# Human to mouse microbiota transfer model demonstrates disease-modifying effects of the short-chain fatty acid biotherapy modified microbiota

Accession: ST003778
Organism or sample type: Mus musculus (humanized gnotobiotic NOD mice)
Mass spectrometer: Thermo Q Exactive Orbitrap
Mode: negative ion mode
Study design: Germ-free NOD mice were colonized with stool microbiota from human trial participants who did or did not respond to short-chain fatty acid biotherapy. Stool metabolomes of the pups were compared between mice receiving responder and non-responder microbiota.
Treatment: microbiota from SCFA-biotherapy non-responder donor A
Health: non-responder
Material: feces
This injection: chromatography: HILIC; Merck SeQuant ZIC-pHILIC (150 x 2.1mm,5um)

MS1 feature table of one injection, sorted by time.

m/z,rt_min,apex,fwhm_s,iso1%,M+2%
301.054,14.93,8.7e5,22,-,-
224.067,14.93,4.8e5,18,-,-
297.145,14.93,4.4e5,15,-,-
280.049,14.93,4.1e5,19,-,-
306.050,14.95,8.2e5,14,-,-
219.051,14.95,6.4e5,37,-,-
146.058,14.95,3.9e5,6,-,-
287.172,14.95,2.5e5,14,-,-
280.092,14.96,6.1e5,27,-,-
90.971,14.98,1.2e6,103,-,-
126.056,14.98,6.8e5,21,-,-
290.046,14.98,4.6e5,24,-,-
329.134,14.98,2.5e5,8,-,-
464.215,14.98,2.4e5,17,-,-
306.120,14.99,8.2e5,29,-,-
297.083,14.99,4.5e5,23,-,-
389.168,14.99,4.4e5,30,-,-
355.151,14.99,3.8e5,16,-,-
373.137,14.99,2.6e5,18,-,-
344.097,14.99,2.3e5,29,-,-
124.040,15.01,1.9e6,23,-,-
146.065,15.01,9.2e5,6,-,-
286.060,15.01,6.8e5,74,-,-
280.104,15.01,6.2e5,16,-,-
187.061,15.01,4.9e5,19,-,-
240.018,15.01,3.2e5,15,-,-
384.095,15.01,3.0e5,16,-,-
543.204,15.01,2.2e5,50,-,-
327.093,15.02,1.7e6,18,15,-
152.073,15.02,1.0e6,16,-,-
229.035,15.02,9.6e5,26,-,-
87.008,15.02,3.4e5,50,-,-
373.172,15.02,3.0e5,7,-,-
188.068,15.02,2.9e5,15,-,-
287.125,15.02,2.2e5,25,-,-
142.051,15.04,8.5e5,30,-,-
167.044,15.04,6.0e5,15,-,-
173.093,15.04,5.6e5,16,-,-
131.035,15.05,2.2e6,41,-,-
127.051,15.05,4.7e5,16,-,-
144.078,15.05,3.5e5,14,-,-
482.199,15.05,2.3e5,21,-,-
266.089,15.07,9.8e5,18,-,-
196.061,15.07,7.0e5,19,-,-
274.056,15.07,3.8e5,21,-,-
378.104,15.07,2.9e5,14,-,-
143.035,15.09,1.2e6,52,-,-
149.045,15.09,5.6e5,58,-,-
325.125,15.09,5.1e5,13,-,-
359.062,15.09,4.7e5,19,-,-
291.120,15.09,3.7e5,21,-,-
245.029,15.09,2.2e5,56,-,-
89.024,15.10,2.5e6,50,-,-
359.119,15.10,8.4e5,14,18,-
141.017,15.10,7.6e5,23,-,-
277.104,15.10,7.1e5,14,-,-
317.148,15.10,3.9e5,17,-,-
153.017,15.10,3.8e5,46,-,-
371.157,15.10,3.6e5,27,-,-
94.030,15.10,3.2e5,22,-,-
614.192,15.10,2.5e5,18,-,-
215.067,15.12,1.2e6,18,-,-
101.024,15.13,1.8e6,51,-,-
175.025,15.13,1.1e6,25,10,-
199.025,15.13,1.0e6,46,-,-
357.142,15.13,6.1e5,23,-,-
262.093,15.13,5.9e5,16,-,-
227.039,15.13,4.0e5,23,-,-
243.098,15.13,3.7e5,22,-,-
318.081,15.13,2.8e5,20,-,-
498.193,15.13,2.3e5,10,-,-
233.078,15.15,2.2e6,16,13,-
113.024,15.15,2.2e6,50,10,-
340.111,15.15,1.8e6,16,-,-
269.066,15.15,7.0e5,47,-,-
433.182,15.15,4.0e5,24,-,-
314.087,15.15,3.3e5,16,-,-
423.118,15.15,2.7e5,15,-,-
131.083,15.15,2.4e5,15,-,-
85.029,15.15,2.3e5,69,-,-
531.278,15.15,2.3e5,17,-,-
162.041,15.15,2.2e5,14,-,-
119.035,15.16,1.6e6,47,-,-
310.069,15.16,5.6e5,17,-,-
163.025,15.16,5.1e5,16,-,-
207.051,15.16,3.9e5,37,-,-
430.193,15.16,3.4e5,33,-,-
236.077,15.18,7.4e5,22,-,-
312.094,15.18,3.2e5,19,-,-
373.162,15.19,4.2e5,14,-,-
247.093,15.21,8.8e5,27,-,-
637.269,15.21,5.6e5,11,-,-
413.107,15.21,3.5e5,20,-,-
185.045,15.21,2.6e5,26,-,-
413.167,15.21,2.4e5,21,-,-
235.082,15.21,2.4e5,23,-,-
311.124,15.21,2.2e5,13,-,-
225.007,15.22,1.2e6,76,-,-
245.067,15.22,8.6e5,24,-,-
211.001,15.22,7.2e5,17,-,-
213.040,15.22,5.9e5,46,-,-
189.040,15.22,5.1e5,26,-,-
318.091,15.22,3.5e5,16,-,-
157.014,15.22,3.1e5,21,-,-
473.150,15.22,3.0e5,11,-,-
239.067,15.22,2.6e5,19,-,-
374.168,15.24,2.1e6,17,20,-
415.184,15.24,1.5e6,48,-,-
451.167,15.24,5.7e5,13,-,-
187.988,15.24,3.9e5,14,-,-
114.020,15.24,3.0e5,21,-,-
297.061,15.24,2.6e5,21,-,-
171.006,15.24,2.4e5,15,-,-
115.004,15.25,8.1e5,22,-,-
356.085,15.25,7.4e5,17,-,-
332.146,15.25,6.7e5,30,-,-
265.056,15.25,5.5e5,20,-,-
345.178,15.25,2.8e5,13,-,-
229.046,15.25,2.8e5,16,-,-
154.012,15.27,1.6e6,15,-,-
190.072,15.27,4.7e5,19,-,-
90.971,15.28,1.3e6,17,-,-
321.117,15.28,2.8e5,17,-,-
401.120,15.28,2.5e5,16,-,-
159.030,15.30,1.9e6,23,9,-
171.030,15.30,1.1e6,23,-,-
169.986,15.30,7.3e5,14,-,-
190.051,15.30,3.9e5,20,-,-
284.045,15.30,2.6e5,17,-,-
551.257,15.31,2.2e5,42,-,-
115.040,15.33,4.7e5,27,-,-
275.077,15.33,3.4e5,24,-,-
305.135,15.34,1.7e6,20,17,-
217.083,15.34,1.6e6,31,-,-
243.018,15.34,7.2e5,61,-,-
459.173,15.34,3.0e5,43,-,-
187.025,15.34,2.8e5,38,-,-
169.050,15.34,2.3e5,28,-,-
468.173,15.34,2.2e5,16,-,-
218.013,15.36,1.9e6,18,-,-
264.109,15.36,1.7e6,30,14,-
246.044,15.36,1.6e6,20,-,-
491.266,15.36,1.1e6,71,-,-
160.061,15.36,6.8e5,37,-,-
432.199,15.36,4.1e5,23,-,-
282.065,15.36,4.0e5,14,-,-
286.079,15.36,3.9e5,112,-,-
198.041,15.36,3.9e5,16,-,-
408.096,15.36,3.3e5,16,-,-
315.071,15.36,3.2e5,27,-,-
253.093,15.36,3.2e5,16,-,-
329.110,15.36,3.1e5,15,-,-
451.193,15.36,3.1e5,87,-,-
87.008,15.36,2.3e5,15,-,-
259.046,15.37,1.3e6,25,-,-
230.030,15.37,7.2e5,16,-,-
232.083,15.37,3.6e5,16,-,-
479.199,15.37,3.6e5,28,-,-
331.163,15.37,3.1e5,17,-,-
131.046,15.39,3.5e5,11,-,-
132.066,15.39,2.6e5,16,-,-
273.158,15.39,2.2e5,15,-,-
264.072,15.41,1.5e6,21,12,-
137.054,15.41,7.3e5,14,-,-
224.023,15.41,6.8e5,17,-,-
430.158,15.41,3.9e5,12,-,-
445.193,15.41,3.8e5,20,-,-
242.114,15.41,2.5e5,13,-,-
387.092,15.41,2.3e5,16,-,-
281.033,15.42,2.7e5,21,-,-
289.093,15.42,2.5e5,21,-,-
274.105,15.44,1.3e6,29,11,-
102.056,15.44,1.2e6,16,-,-
414.199,15.44,2.5e5,53,-,-
405.071,15.44,2.5e5,17,-,-
124.007,15.45,2.4e6,17,-,-
166.014,15.45,7.8e5,18,-,-
307.151,15.45,4.2e5,15,-,-
285.120,15.45,3.6e5,25,-,-
147.049,15.45,2.3e5,7,-,-
243.051,15.47,1.8e6,18,-,-
319.097,15.47,4.4e5,15,34,-
492.269,15.47,3.6e5,66,-,-
244.046,15.48,1.3e6,17,9,-
182.046,15.48,8.7e5,17,-,-
293.099,15.48,5.3e5,16,-,-
122.025,15.48,3.2e5,20,-,-
369.129,15.48,2.7e5,16,-,-
242.078,15.50,8.3e5,22,-,-
250.093,15.50,3.9e5,22,-,-
274.152,15.50,3.3e5,18,-,-
146.082,15.50,2.5e5,14,-,-
258.038,15.50,2.4e5,11,-,-
405.187,15.50,2.4e5,15,-,-
90.971,15.51,1.5e6,12,-,-
214.049,15.51,8.2e5,14,-,-
206.997,15.51,6.6e5,21,-,-
282.071,15.51,3.0e5,11,-,-
402.103,15.53,4.9e5,19,24,19
252.054,15.54,8.0e5,21,-,-
289.141,15.54,7.1e5,31,-,-
337.094,15.54,2.8e5,28,-,-
117.004,15.54,2.5e5,10,-,-
103.040,15.54,2.5e5,13,-,-
117.010,15.54,2.4e5,8,-,-
147.045,15.54,2.4e5,16,-,-
225.040,15.54,2.2e5,35,-,-
319.115,15.56,9.8e5,15,-,-
275.125,15.56,8.9e5,15,-,-
253.057,15.56,5.1e5,65,-,-
298.045,15.56,2.8e5,19,-,-
246.146,15.57,4.8e5,16,-,-
264.051,15.57,2.7e5,21,-,-
208.028,15.57,2.4e5,21,-,-
237.007,15.57,2.3e5,19,-,-
366.050,15.59,5.8e5,26,-,-
183.066,15.59,5.5e5,21,-,-
375.152,15.59,2.3e5,15,-,-
173.093,15.59,2.2e5,25,-,-
281.126,15.60,4.1e5,15,-,-
178.072,15.60,2.5e5,22,-,-
182.013,15.62,1.7e6,15,-,-
336.093,15.62,7.5e5,35,-,-
227.056,15.62,3.2e5,27,-,-
450.199,15.62,2.8e5,11,-,-
117.032,15.62,2.2e5,23,-,-
257.125,15.63,2.3e6,16,12,-
189.052,15.63,2.2e6,16,-,-
273.145,15.63,8.5e5,18,-,-
227.008,15.63,4.7e5,16,-,-
329.147,15.63,2.5e5,18,-,-
334.126,15.65,4.1e5,28,-,-
127.051,15.65,3.1e5,16,-,-
207.016,15.65,2.9e5,12,-,-
139.001,15.65,2.3e5,16,-,-
317.147,15.66,7.0e5,14,18,-
148.061,15.66,6.4e5,15,-,-
229.083,15.66,3.7e5,15,-,-
347.098,15.66,2.2e5,14,-,-
308.099,15.68,4.9e5,47,-,-
154.975,15.68,3.3e5,17,-,-
99.009,15.70,4.6e5,17,-,-
223.046,15.70,2.4e5,29,-,-
358.162,15.71,9.6e5,26,-,-
294.083,15.73,2.0e6,19,12,-
167.035,15.73,1.9e6,16,10,-
129.019,15.73,1.1e6,21,9,-
468.150,15.73,8.1e5,28,29,53
251.056,15.74,3.2e5,16,-,-
117.027,15.74,3.2e5,12,-,-
443.178,15.76,1.5e6,31,23,-
389.124,15.76,9.1e5,22,22,-
495.169,15.76,3.8e5,28,-,-
404.130,15.76,3.3e5,21,-,-
117.011,15.76,3.3e5,14,-,-
132.067,15.76,3.1e5,16,-,-
342.112,15.76,2.5e5,51,-,-
222.077,15.76,2.4e5,19,-,-
431.178,15.76,2.2e5,42,-,-
162.077,15.77,1.3e6,16,-,-
95.986,15.77,1.1e6,24,-,-
275.067,15.77,3.0e5,16,-,-
117.003,15.77,2.7e5,5,-,-
117.034,15.77,2.7e5,10,-,-
322.114,15.79,9.2e5,20,-,-
333.059,15.79,3.4e5,13,-,-
194.058,15.79,2.7e5,19,-,-
313.140,15.80,1.3e6,26,18,-
163.040,15.80,7.6e5,17,-,-
241.093,15.80,4.4e5,16,-,-
357.105,15.80,2.8e5,44,-,-
405.114,15.82,1.2e6,19,19,-
266.088,15.82,4.5e5,16,-,-
154.051,15.82,4.2e5,18,-,-
365.120,15.82,3.2e5,37,-,-
365.099,15.82,2.2e5,11,-,-
321.130,15.83,6.6e5,31,18,-
210.992,15.83,6.3e5,15,-,-
369.166,15.83,5.0e5,15,28,-
516.204,15.83,3.7e5,16,-,-
322.077,15.83,2.6e5,18,-,-
460.204,15.83,2.3e5,15,-,-
305.088,15.85,1.8e6,19,17,-
196.070,15.85,9.7e5,15,-,-
259.082,15.85,5.6e5,19,-,-
232.046,15.85,2.5e5,15,-,-
134.047,15.85,2.4e5,23,-,-
181.051,15.86,4.7e5,18,-,-
349.184,15.86,4.5e5,10,-,-
230.067,15.86,4.1e5,19,-,-
204.981,15.86,2.5e5,59,-,-
345.177,15.86,2.4e5,14,-,-
300.072,15.88,2.2e5,21,-,-
212.044,15.89,1.6e6,15,-,-
315.131,15.89,1.2e6,17,-,-
274.044,15.89,3.6e5,15,-,-
579.134,15.89,2.7e5,58,35,-
433.193,15.91,3.7e5,19,-,-
480.182,15.91,2.5e5,28,-,-
296.089,15.92,1.9e6,26,14,-
382.092,15.92,3.4e5,17,-,-
432.199,15.94,2.9e5,16,-,-
299.099,15.94,2.8e5,21,-,-
218.013,15.95,5.3e5,16,-,-
108.042,15.97,3.7e5,14,-,-
273.157,15.98,3.3e5,16,-,-
293.136,15.98,2.6e5,15,-,-
349.161,16.00,7.0e5,42,-,-
446.189,16.00,4.4e5,21,-,-
282.065,16.00,3.7e5,19,-,-
181.014,16.00,3.1e5,19,-,-
193.017,16.00,2.4e5,16,-,-
201.052,16.03,1.6e6,19,10,-
219.062,16.03,1.5e6,22,-,-
255.051,16.03,3.9e5,25,-,-
363.091,16.03,3.2e5,37,-,-
339.109,16.03,2.9e5,16,-,-
182.009,16.03,2.2e5,18,-,-
160.025,16.05,3.1e5,22,-,-
391.172,16.05,2.6e5,20,-,-
228.172,16.06,8.5e5,21,-,-
231.135,16.06,2.6e5,16,-,-
265.057,16.06,2.5e5,18,-,-
257.018,16.08,3.7e5,14,-,-
317.147,16.09,4.2e5,21,15,-
279.135,16.09,2.7e5,11,-,-
289.153,16.09,2.4e5,14,-,-
216.135,16.11,1.4e6,17,12,-
228.062,16.12,5.8e5,20,-,-
239.034,16.12,4.3e5,15,-,-
232.028,16.12,3.6e5,17,-,-
293.045,16.12,2.6e5,13,-,-
157.014,16.12,2.2e5,18,-,-
432.174,16.14,1.0e6,47,-,-
286.060,16.14,5.2e5,18,-,-
246.073,16.15,1.1e6,18,10,-
289.139,16.15,5.4e5,19,-,-
244.141,16.15,4.3e5,19,-,-
281.126,16.15,2.5e5,14,-,-
240.018,16.18,4.0e5,18,-,-
243.062,16.18,3.6e5,22,-,-
379.065,16.20,6.8e5,34,-,-
240.051,16.20,4.8e5,18,-,-
284.027,16.20,2.9e5,20,-,-
321.087,16.20,2.7e5,21,-,-
221.012,16.20,2.6e5,16,-,-
301.079,16.20,2.6e5,20,-,-
301.056,16.20,2.2e5,13,-,-
327.156,16.22,6.6e5,15,21,-
462.193,16.23,2.2e5,32,-,-
145.014,16.26,2.1e6,19,7,-
132.067,16.26,4.5e5,15,-,-
167.997,16.28,1.1e6,14,-,-
333.082,16.28,6.2e5,22,12,-
359.157,16.28,3.1e5,18,-,-
145.062,16.29,3.9e5,18,-,-
259.141,16.29,3.2e5,33,-,-
421.140,16.29,2.7e5,20,30,-
173.009,16.29,2.5e5,15,-,-
307.115,16.31,7.2e5,23,14,-
247.031,16.35,3.1e5,14,-,-
90.971,16.37,1.6e6,62,-,-
102.996,16.38,2.4e5,10,-,-
287.136,16.40,1.9e6,17,11,-
230.030,16.40,8.5e5,16,12,-
433.181,16.40,5.7e5,39,-,-
103.015,16.40,3.7e5,14,-,-
168.030,16.40,3.4e5,19,-,-
325.092,16.40,2.8e5,15,-,-
315.131,16.41,1.2e6,17,15,-
293.099,16.41,9.0e5,18,13,-
166.014,16.41,4.7e5,22,-,-
262.057,16.43,1.3e6,16,10,-
122.025,16.43,1.0e6,20,-,-
232.130,16.43,5.1e5,15,-,-
103.011,16.43,2.5e5,9,-,-
221.972,16.45,8.2e5,19,10,-
177.040,16.45,6.6e5,17,-,-
352.088,16.45,3.4e5,31,-,-
298.081,16.46,1.3e6,15,12,-
323.146,16.46,4.3e5,16,-,-
282.107,16.46,2.5e5,13,-,-
300.012,16.46,2.2e5,15,-,-
178.072,16.48,1.7e6,17,8,4
381.214,16.49,2.6e5,33,-,-
216.028,16.49,2.3e5,17,-,-
260.034,16.51,1.1e6,14,-,-
276.072,16.51,8.1e5,24,-,-
96.970,16.51,5.0e5,66,-,-
322.078,16.51,4.0e5,19,31,-
172.917,16.52,1.8e6,87,-,-
327.083,16.52,1.0e6,14,17,-
131.035,16.52,4.7e5,20,-,-
102.991,16.52,2.6e5,15,-,-
336.036,16.52,2.5e5,13,-,-
421.099,16.52,2.5e5,17,-,-
261.145,16.54,4.5e5,16,-,-
140.979,16.55,2.9e5,59,-,-
116.951,16.55,2.5e5,22,-,-
295.130,16.58,9.5e5,13,-,-
